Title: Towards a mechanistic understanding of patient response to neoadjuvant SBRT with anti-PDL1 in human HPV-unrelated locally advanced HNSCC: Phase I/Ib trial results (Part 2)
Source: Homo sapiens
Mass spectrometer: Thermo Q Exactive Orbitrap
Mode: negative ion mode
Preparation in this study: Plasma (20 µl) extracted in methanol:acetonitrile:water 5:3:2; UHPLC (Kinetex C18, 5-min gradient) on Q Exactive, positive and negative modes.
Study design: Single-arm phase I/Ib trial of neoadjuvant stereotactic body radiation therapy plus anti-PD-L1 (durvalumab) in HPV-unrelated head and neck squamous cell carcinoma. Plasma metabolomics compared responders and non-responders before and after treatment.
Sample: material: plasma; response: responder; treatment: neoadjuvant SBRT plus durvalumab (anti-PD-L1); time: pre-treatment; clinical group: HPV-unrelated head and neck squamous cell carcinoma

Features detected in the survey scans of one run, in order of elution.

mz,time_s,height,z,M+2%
136.039,114,2.4e4,-,-
844.607,114,2.3e4,-,-
299.186,114,2.3e4,-,-
115.002,114,2.1e4,-,-
762.585,114,2.0e4,-,-
819.594,114,2.0e4,-,-
281.248,114,1.8e4,-,-
239.093,114,1.7e4,-,-
419.151,114,1.6e4,-,-
223.133,114,1.5e4,-,-
832.603,114,1.5e4,-,-
745.550,114,1.5e4,-,-
309.280,114,1.5e4,-,-
209.154,114,1.3e4,-,-
313.114,114,1.3e4,-,-
267.160,114,1.2e4,-,-
792.532,114,1.1e4,-,-
868.607,114,1.1e4,-,-
219.088,114,1.1e4,-,-
737.538,114,1.0e4,-,-
773.582,114,9.6e3,-,-
369.021,114,8.2e3,-,-
829.644,114,8.2e3,-,-
566.346,115,9.5e4,1,-
569.273,115,3.7e4,-,-
315.181,115,2.6e4,-,-
392.976,115,1.8e4,-,-
580.362,115,4.9e4,-,-
309.153,115,9.5e3,-,-
271.228,115,6.7e3,-,-
619.289,116,1.6e5,-,-
595.289,116,9.7e4,-,-
235.082,116,5.2e4,-,-
281.088,116,4.3e4,-,-
556.324,116,2.7e4,-,-
211.133,116,2.5e4,-,-
307.157,116,2.0e4,-,-
241.181,116,1.7e4,-,-
79.955,116,1.6e4,-,-
125.096,116,1.0e4,-,-
150.001,116,7.9e4,-,-
244.137,116,8.6e3,-,-
255.160,117,1.6e5,1,-
802.561,117,1.1e5,1,-
365.164,117,8.0e4,-,-
256.192,117,7.1e4,-,-
239.067,117,6.4e4,-,-
826.561,117,5.8e4,-,-
830.592,117,5.1e4,1,-
761.582,117,4.7e4,-,-
840.576,117,3.0e4,1,-
429.180,117,2.9e4,1,-
357.123,117,2.7e4,1,-
454.273,117,2.5e4,-,-
163.075,117,2.4e4,-,-
221.103,117,2.2e4,-,-
389.274,117,1.6e4,-,-
242.148,117,1.6e4,-,-
842.589,117,1.4e4,-,-
852.575,117,1.4e4,-,-
468.289,117,1.4e4,-,-
168.029,117,1.3e4,-,-
371.138,117,1.2e4,-,-
850.561,117,1.2e4,-,-
327.218,117,1.1e4,-,-
367.261,117,8.7e3,-,-
800.544,117,8.7e3,-,-
412.171,117,8.3e3,-,-
152.082,117,6.7e3,-,-
489.147,117,6.3e3,-,-
871.690,117,5.7e3,-,-
864.576,117,5.5e3,-,-
279.164,117,1.3e5,1,-
816.576,117,4.9e4,1,-
818.591,117,3.1e4,-,-
828.575,117,2.6e4,1,-
269.176,117,2.4e4,-,-
407.265,117,1.4e4,-,-
845.609,117,1.4e4,-,-
239.165,117,1.3e4,-,-
788.545,117,1.2e4,1,-
749.573,117,1.1e4,-,-
733.550,117,7.1e3,-,-
129.091,118,1.3e5,1,-
267.124,118,6.9e4,-,-
597.305,118,6.3e4,-,-
152.034,118,3.0e4,-,-
776.600,118,4.2e3,-,-
530.302,118,1.5e5,1,30
353.200,118,1.2e5,-,-
215.165,118,1.2e5,-,-
480.309,118,1.2e5,1,-
305.215,118,9.2e4,-,-
141.091,118,4.7e4,-,-
557.320,118,4.1e4,-,-
612.261,118,2.9e4,-,-
433.236,118,2.6e4,-,-
608.318,118,2.3e4,1,-
183.010,118,1.3e4,-,-
193.072,118,1.2e4,-,-
391.306,118,9.9e3,-,-
103.002,118,9.5e3,-,-
192.077,118,8.0e3,-,-
180.077,118,6.8e3,-,-
169.061,118,6.7e3,-,-
329.197,118,6.5e3,-,-
584.357,118,5.0e3,-,-
112.987,119,4.6e4,-,-
323.190,119,3.6e4,-,-
367.215,119,2.9e4,-,-
411.170,119,2.8e4,-,-
285.207,119,1.8e4,-,-
366.165,119,1.7e4,-,-
269.212,119,1.3e4,-,-
354.228,119,1.1e4,-,-
520.393,119,6.7e3,-,-
421.148,119,5.9e3,-,-
270.208,120,9.9e4,-,-
213.149,120,6.9e4,-,-
307.195,120,5.0e4,-,-
283.191,120,4.9e4,1,-
201.149,120,3.9e4,-,-
177.091,120,2.8e4,-,-
455.267,120,9.2e3,-,-
403.289,120,8.3e3,-,-
257.176,120,8.1e4,-,-
425.185,120,1.0e4,-,-
383.175,120,8.4e3,-,-
343.213,121,7.3e3,-,-
580.362,121,1.3e5,1,-
391.286,121,2.2e4,-,-
556.317,121,2.0e4,-,-
583.336,121,8.3e3,-,-
445.239,121,5.3e3,-,-
856.604,121,4.9e3,-,-
229.180,122,2.6e4,-,-
851.564,122,5.1e3,-,-
121.028,122,3.6e4,-,-
167.107,122,1.9e4,-,-
443.242,122,1.2e4,-,-
341.174,122,1.2e4,-,-
148.070,122,7.0e3,-,-
820.562,122,6.2e3,-,-
225.149,122,5.9e3,-,-
816.532,122,5.1e3,-,-
239.059,123,1.4e5,-,-
223.028,123,3.6e4,-,-
405.268,123,1.7e4,-,-
143.107,123,1.6e5,-,-
128.011,123,2.8e4,-,-
293.176,124,9.3e4,-,-
271.191,124,2.4e4,-,-
114.008,124,1.6e4,-,-
282.207,125,4.1e4,-,-
391.316,125,1.3e4,-,-
172.070,125,1.0e4,-,-
251.105,125,8.9e3,-,-
227.165,126,1.0e5,-,-
122.054,126,1.3e4,-,-
128.011,127,1.1e5,-,-
169.122,127,6.4e4,-,-
114.008,127,6.2e4,-,-
365.264,127,3.3e4,-,-
131.024,127,2.2e4,-,-
140.009,128,8.8e4,-,-
99.990,128,8.0e4,-,-
127.014,128,4.0e4,-,-
164.009,128,3.7e4,-,-
181.035,128,3.4e4,-,-
154.025,128,3.1e4,-,-
150.049,128,2.4e4,-,-
114.029,128,2.4e4,-,-
377.289,128,2.0e4,-,-
178.025,128,1.9e4,-,-
459.202,128,1.7e5,1,-
473.218,128,1.3e5,1,-
164.082,128,1.7e4,-,-
99.006,129,3.4e4,-,-
100.022,129,3.3e4,-,-
114.008,130,1.3e5,-,-
147.019,130,4.4e4,-,-
157.026,130,4.2e4,-,-
249.089,130,3.0e4,-,-
262.048,130,2.9e4,-,-
110.011,130,2.9e4,-,-
224.093,130,2.8e4,-,-
81.008,130,2.6e4,-,-
174.066,130,2.6e4,-,-
201.060,130,2.4e4,-,-
187.081,130,2.3e4,-,-
91.005,130,3.1e4,-,-
247.048,130,2.4e4,-,-
240.052,131,2.6e4,-,-
186.005,131,2.5e4,-,-
136.038,131,2.4e4,-,-
203.044,131,2.8e4,-,-
163.038,131,2.7e4,-,-
199.025,133,5.6e4,-,-
224.094,133,3.2e4,-,-
215.057,133,3.0e4,-,-
